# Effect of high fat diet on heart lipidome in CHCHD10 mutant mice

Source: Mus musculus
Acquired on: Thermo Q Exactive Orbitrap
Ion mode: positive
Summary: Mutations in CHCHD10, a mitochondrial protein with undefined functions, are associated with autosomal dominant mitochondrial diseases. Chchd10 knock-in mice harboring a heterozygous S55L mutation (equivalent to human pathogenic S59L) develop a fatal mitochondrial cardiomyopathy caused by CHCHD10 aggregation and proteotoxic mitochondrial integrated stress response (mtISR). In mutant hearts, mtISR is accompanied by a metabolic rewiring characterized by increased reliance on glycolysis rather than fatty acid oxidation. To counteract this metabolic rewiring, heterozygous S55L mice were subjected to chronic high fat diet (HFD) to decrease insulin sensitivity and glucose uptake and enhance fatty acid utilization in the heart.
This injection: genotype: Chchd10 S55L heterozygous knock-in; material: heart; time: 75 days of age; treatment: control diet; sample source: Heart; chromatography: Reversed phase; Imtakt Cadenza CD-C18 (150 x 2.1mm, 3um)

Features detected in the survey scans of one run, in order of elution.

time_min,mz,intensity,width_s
16.23,429.3717,3.4e5,9
16.23,1121.9943,2.7e5,8
16.23,389.3446,2.4e5,8
16.25,714.5064,2.5e6,13
16.25,939.5408,9.3e5,12
16.25,816.4882,6.1e5,7
16.25,736.4870,4.6e5,9
16.25,929.5006,2.8e5,10
16.25,786.5325,2.4e5,8
16.27,884.6110,1.1e6,12
16.27,886.5086,2.9e5,6
16.27,553.3889,2.8e5,8
16.29,777.0529,4.2e5,9
16.29,481.4723,4.1e5,9
16.29,799.6014,2.2e5,9
16.30,744.4939,1.4e6,8
16.30,810.5348,8.8e5,7
16.30,862.6219,5.1e5,12
16.30,768.5489,3.2e5,9
16.30,788.6115,2.3e5,8
16.30,758.2221,2.1e5,8
16.32,742.5299,4.4e6,20
16.32,795.5699,1.8e6,17
16.32,726.0583,9.3e5,6
16.32,1077.3433,7.0e5,5
16.32,722.5473,5.8e5,7
16.32,912.6362,5.4e5,6
16.32,976.7656,3.8e5,7
16.32,823.5282,2.7e5,6
16.34,787.5257,5.7e5,7
16.34,786.5948,5.2e5,13
16.34,881.5822,3.2e5,5
16.36,522.5971,1.5e6,14
16.38,721.5852,9.9e5,8
16.38,804.5890,8.5e5,12
16.38,774.5780,3.4e5,5
16.38,276.9327,2.1e5,8
16.40,880.5061,1.3e6,10
16.40,862.5572,1.3e6,10
16.40,812.5420,1.1e6,12
16.40,818.6045,5.8e5,8
16.40,868.5669,5.7e5,8
16.40,789.5328,5.3e5,9
16.42,796.5833,3.4e6,16
16.42,794.5668,3.2e6,20
16.42,752.5202,9.0e5,10
16.42,722.5107,5.4e5,14
16.42,950.5136,4.7e5,3
16.44,874.4946,2.6e6,9
16.44,772.5779,4.5e5,9
16.46,766.5732,3.4e6,15
16.46,752.5565,1.0e6,8
16.48,754.5335,3.5e6,12
16.48,760.6260,3.2e6,9
16.48,747.5143,1.2e6,8
16.48,938.6669,6.2e5,5
16.52,740.5571,9.9e5,11
16.54,782.7066,2.3e6,9
16.54,746.5124,2.0e6,14
16.54,856.5779,1.0e6,6
16.55,793.5575,1.5e6,9
16.55,840.6232,1.1e6,7
16.59,850.5582,3.0e6,13
16.61,863.5611,2.6e6,15
16.63,782.4505,3.8e6,7
16.63,583.3234,1.9e6,11
16.63,869.5509,1.4e6,9
16.65,645.5446,2.9e6,8
16.67,768.5867,1.8e6,19
16.67,989.6861,1.4e6,9
16.69,974.6654,1.7e6,8
16.71,341.3044,3.0e6,13
16.71,764.4632,2.3e6,8
16.71,734.5102,1.6e6,11
16.71,361.2732,5.9e5,10
16.73,830.5650,3.8e6,13
16.73,925.5154,2.8e6,14
16.73,653.5488,2.7e6,9
16.73,809.6495,2.2e6,7
16.73,913.5795,2.1e6,11
16.73,732.6038,1.3e6,8
16.75,884.6146,1.1e6,10
16.75,728.5213,1.1e6,6
16.75,740.5554,5.4e5,5
16.77,876.5721,2.0e6,7
16.77,865.6408,1.9e6,8
16.77,802.4739,1.5e6,11
16.77,771.5714,1.1e6,9
16.77,532.4109,4.5e5,9
16.82,891.6558,2.1e6,8
16.82,742.5746,2.0e6,10
16.84,828.4913,1.3e6,6
16.86,762.5267,2.5e6,11
16.92,722.5102,2.2e6,15
16.98,551.5021,1.6e6,6
16.98,816.6241,1.0e6,11
17.03,885.5469,2.5e6,14
17.09,700.2328,1.9e6,10
17.11,771.5140,3.0e6,17
17.11,770.5646,1.9e6,11
17.13,834.5262,1.5e6,9
17.15,906.5907,1.7e6,13
17.15,909.5437,1.6e6,7
17.15,797.5250,1.4e6,10
17.15,789.5941,9.6e5,7
17.17,804.5486,1.7e6,10
17.17,826.5590,1.7e6,13
17.17,701.2338,1.4e6,8
17.17,772.5153,1.4e6,9
17.17,734.5602,1.2e6,9
17.21,856.5823,1.2e6,8
17.22,814.5716,3.3e6,9
17.22,724.5282,2.1e6,13
17.22,641.3027,1.3e6,7
17.22,706.5417,5.3e5,7
17.24,710.5134,6.4e5,6
17.26,841.6418,1.8e6,9
17.26,758.5120,1.6e6,10
17.26,698.5110,8.4e5,6
17.28,846.5408,1.5e6,10
17.28,778.4757,1.4e6,8
17.28,810.5237,1.4e6,10
17.28,838.6137,6.8e5,6
17.28,313.2733,3.5e5,9
17.32,820.5469,1.1e6,8
17.34,778.5356,3.1e6,10
17.34,700.5711,2.4e6,8
17.34,690.5418,2.2e6,11
17.34,804.4928,1.2e6,7
17.34,682.5603,1.1e6,10
17.34,499.5208,1.0e6,8
17.36,867.6563,1.3e6,10
17.38,784.4657,1.4e6,8
17.38,745.5574,1.3e6,7
17.38,385.3461,8.1e5,8
17.40,913.5782,2.9e6,13
17.40,776.5978,1.6e6,15
17.42,785.6632,3.1e6,10
17.42,850.5576,2.6e6,13
17.42,749.6157,1.5e6,9
17.42,835.5600,5.5e5,9
17.43,820.5795,1.3e6,15
17.43,751.6013,1.0e6,5
17.47,927.5319,9.2e5,7
17.47,811.5243,7.7e5,9
17.49,775.5942,3.7e6,16
17.49,892.5878,1.1e6,10
17.49,771.5723,8.7e5,8
17.49,731.6065,6.4e5,13
17.49,492.4770,5.8e5,12
17.51,918.6866,7.0e5,13
17.53,372.3188,1.2e6,23
17.53,757.6378,1.1e6,7
17.55,818.5653,2.8e6,8
17.55,814.5695,1.7e6,7
17.55,576.5705,7.2e5,7
17.55,463.3312,5.5e5,8
17.55,826.5613,5.0e5,6
17.57,641.5504,2.1e6,8
17.57,918.6069,1.9e6,9
17.57,817.6418,1.1e6,13
17.57,1191.7715,7.8e5,9
17.57,999.2893,2.9e5,6
17.59,754.4767,1.6e6,9
17.59,494.5654,5.9e5,7
17.59,803.6258,5.5e5,6
17.61,531.4071,2.4e6,46
17.61,848.6131,1.1e6,5
17.61,429.3727,1.1e6,9
17.61,901.5797,7.8e5,10
17.63,882.5836,5.0e5,9
17.63,865.5762,5.0e5,7
17.65,849.6470,3.4e6,9
17.65,786.4813,3.1e6,14
17.65,526.2928,1.9e6,13
17.66,536.5034,2.4e6,10
17.66,887.6334,1.9e6,13
17.66,749.4399,1.1e6,9
17.66,637.5179,6.3e5,13
17.68,747.6009,4.3e6,11
17.68,518.4927,3.2e6,11
17.68,385.2732,2.3e6,11
17.68,843.6569,1.3e6,8
17.68,731.5216,6.0e5,9
17.70,804.5519,3.2e6,13
17.70,508.2818,2.3e6,11
17.70,860.5420,1.3e6,11
17.70,364.2607,9.9e5,11
17.70,730.5270,9.6e5,7
17.72,807.6370,2.3e6,10
17.72,886.6292,2.2e6,14
17.72,774.4829,1.7e6,8
17.72,537.5067,7.6e5,8
17.72,864.5711,7.5e5,23
17.72,527.2957,5.9e5,10
17.74,920.5992,2.9e6,9
17.74,780.4917,1.2e6,13
17.74,805.6414,9.4e5,6
17.76,633.5233,2.6e6,10
17.76,875.6606,1.5e6,9
17.76,391.2838,9.7e5,9
17.76,861.5442,9.1e5,5
17.78,812.4999,2.9e6,9
17.78,496.5444,3.2e5,8
17.80,764.5552,1.5e6,6
17.80,954.6078,1.1e6,6
17.80,780.6329,9.9e5,8
17.80,388.3417,8.8e5,49
17.80,390.2765,5.9e5,9
17.86,591.5341,2.1e6,7
17.86,807.6037,8.3e5,9
17.88,754.5395,1.6e6,11
17.93,819.5740,6.9e5,10
17.95,834.8698,1.4e6,10
17.97,834.4694,4.3e6,14
17.97,536.1644,2.7e6,9
17.97,788.5138,2.6e6,13
17.97,753.5534,2.0e6,10
17.97,609.5238,1.5e6,7
17.99,909.6145,3.1e6,9
17.99,859.5894,1.4e6,16
18.01,924.5984,3.0e6,11
18.01,625.5191,2.4e6,11
18.01,800.5556,1.5e6,9
18.01,692.5238,7.8e5,6
18.03,570.5471,2.9e6,10
18.03,873.5561,2.8e6,17
18.03,892.6543,1.2e6,5
18.05,780.5898,2.3e6,9
18.05,651.5338,1.2e6,8
18.05,755.6202,8.3e5,12
18.05,538.1620,7.4e5,10
18.07,814.5313,2.2e6,6
18.07,704.5196,1.3e6,9
18.07,718.5271,8.2e5,15
18.07,577.5189,8.2e5,6
18.09,733.5470,2.8e6,10
18.09,849.6171,1.4e6,7
18.09,765.5252,1.3e6,6
18.09,833.5867,1.2e6,6
18.09,796.5261,9.9e5,8
18.11,806.6047,3.1e6,10
18.11,719.6038,8.0e5,6
18.11,547.3989,5.3e5,7
18.12,762.4834,1.1e6,5
18.12,862.5567,1.0e6,8
18.12,732.5511,8.5e5,7
18.12,361.2732,6.8e5,10
18.14,583.5079,2.2e6,10
18.14,391.2835,9.5e5,15
18.16,762.5436,3.9e6,6
18.16,780.5530,3.0e6,16
18.16,896.5988,2.8e6,8
18.16,730.5394,2.2e6,9
18.16,863.6334,2.2e6,12
18.16,364.2606,3.9e5,6
18.18,484.2816,1.4e6,8
18.18,502.2923,1.1e6,6
18.18,675.5140,9.4e5,8
18.22,609.5225,1.5e6,7
18.24,800.6052,3.2e6,10
18.24,824.6113,3.1e6,11
18.24,864.5712,2.6e6,10
18.24,818.5667,1.7e6,6
18.30,761.4942,4.4e6,13
18.30,495.5259,2.6e6,8
18.30,780.5876,9.7e5,9
18.32,530.5404,4.0e6,5
18.35,734.6090,1.5e6,11
18.35,509.5033,1.1e6,6
18.37,627.5329,2.1e6,5
18.37,368.3880,1.0e6,7
18.39,848.5551,2.9e6,13
18.41,900.5942,2.5e6,9
18.43,849.6176,4.5e6,10
18.43,631.5647,3.7e6,8
18.45,1087.7362,3.0e6,9
18.47,369.3513,2.2e6,8
18.47,742.5718,1.9e6,10
18.49,893.6715,4.2e6,9
18.49,806.5666,1.9e6,7
18.49,797.6182,1.6e6,8
18.51,830.5076,2.4e6,8
18.53,862.6302,3.3e6,14
18.55,816.5743,1.2e6,7
18.62,606.5530,3.5e6,15
18.66,787.7214,3.9e6,13
18.68,1190.3869,2.5e6,8
18.72,799.6031,3.1e6,8
18.72,702.5433,2.3e6,8
18.74,774.5426,2.0e6,9
18.74,725.5278,1.6e6,15
18.76,764.5611,3.1e6,6
18.77,772.5237,2.3e6,7
18.79,832.5821,2.6e6,7
18.79,814.5363,2.5e6,7
18.79,757.5547,1.6e6,7
18.81,740.5213,3.7e6,7
18.81,682.5384,3.3e6,9
18.81,531.5479,1.2e6,9
18.83,756.5507,2.0e6,9
18.85,784.6638,2.1e6,10
18.85,550.6274,1.1e6,3
18.87,806.5104,3.0e6,9
18.87,388.3416,1.1e6,9
18.87,391.2839,4.6e5,9
18.91,821.5884,8.7e5,8
18.91,341.3050,7.4e5,6
18.91,514.5400,6.2e5,16
18.93,1048.8224,2.9e6,7
18.93,855.6567,2.4e6,10
18.93,791.6121,1.3e6,16
18.95,658.5847,1.5e6,6
18.95,841.6366,1.4e6,9
18.95,628.5121,1.4e6,10
18.95,653.5494,1.3e6,9
18.95,657.5805,1.3e6,11
18.97,721.5816,1.5e6,5
18.98,813.5545,4.3e6,11
18.98,934.6354,1.9e6,7
18.98,804.5882,1.5e6,11
18.98,372.3189,1.4e6,8
19.00,772.5826,4.5e6,15
19.02,858.5963,2.9e6,15
19.02,669.3336,1.8e6,7
19.04,850.5710,2.8e6,8
19.04,728.6015,1.5e6,9
19.04,777.6443,6.7e5,6
19.06,766.5708,2.0e6,9
19.06,803.6253,1.8e6,10
19.06,823.6021,6.3e5,5
19.08,832.5821,1.4e6,11
19.10,786.5402,2.5e6,11
19.12,850.6287,3.6e6,22
19.12,793.6317,2.6e6,10
19.12,787.5273,1.6e6,16
19.12,829.6779,1.3e6,9
19.14,831.6547,1.6e6,9
19.14,560.5011,1.3e6,7
19.14,551.6309,4.1e5,28
19.16,782.5119,2.7e6,13
19.16,502.4982,9.2e5,9
19.18,845.6742,3.8e6,11
19.18,532.4110,9.1e5,15
19.18,392.2917,7.7e5,5
19.20,635.5391,2.7e6,9
19.20,790.5615,1.7e6,9
19.20,611.5405,1.4e6,9
19.20,508.2822,8.7e5,5
19.20,603.4931,8.6e5,7
19.20,760.5469,4.1e5,9
19.21,582.5087,3.4e6,10
19.21,522.5967,2.1e6,10
19.21,877.6764,1.3e6,10
19.23,755.5662,3.1e6,9
19.23,714.5432,1.2e6,8
19.23,526.2923,8.7e5,7
19.23,743.5741,7.1e5,11
19.23,784.5129,6.4e5,9
19.25,1004.7951,3.1e6,11
19.25,774.5436,3.0e6,10
19.25,726.5439,2.8e6,13
19.25,888.6464,2.8e6,9
19.25,842.5872,1.4e6,9
19.25,385.2733,8.1e5,10
19.25,868.6036,7.7e5,6
19.25,784.6197,6.4e5,6
19.25,547.4723,6.1e5,10
19.25,792.5854,5.9e5,15
19.27,768.5841,2.3e6,13
19.27,814.5121,1.4e6,8
19.27,787.6785,9.8e5,7
19.27,742.5729,9.2e5,10
19.27,819.6097,8.4e5,9
19.27,735.6597,6.6e5,9
19.29,824.5552,1.1e6,7
19.29,383.3304,3.2e5,15
19.29,338.3412,3.1e5,7
19.31,531.4076,2.2e6,41
19.31,824.6444,1.0e6,12
19.31,791.5375,1.0e6,5
19.31,848.6502,7.8e5,13
19.31,798.5979,7.8e5,13
19.31,1162.7376,6.0e5,8
19.31,852.6404,3.9e5,5
19.33,876.5870,1.3e6,9
19.33,684.5552,8.9e5,7
19.33,742.5377,5.3e5,12
19.35,586.5207,1.6e6,10
19.35,884.6142,6.7e5,10
19.37,337.2731,3.3e6,12
19.37,804.6263,2.0e6,13
19.37,767.6146,1.0e6,7
19.37,1178.7607,8.5e5,13
19.37,1161.7316,7.5e5,16
19.37,776.6009,6.3e5,8
19.37,632.5259,3.1e5,13
19.39,795.6488,1.7e6,7
19.39,573.4876,1.1e6,10
19.39,850.5719,1.1e6,15
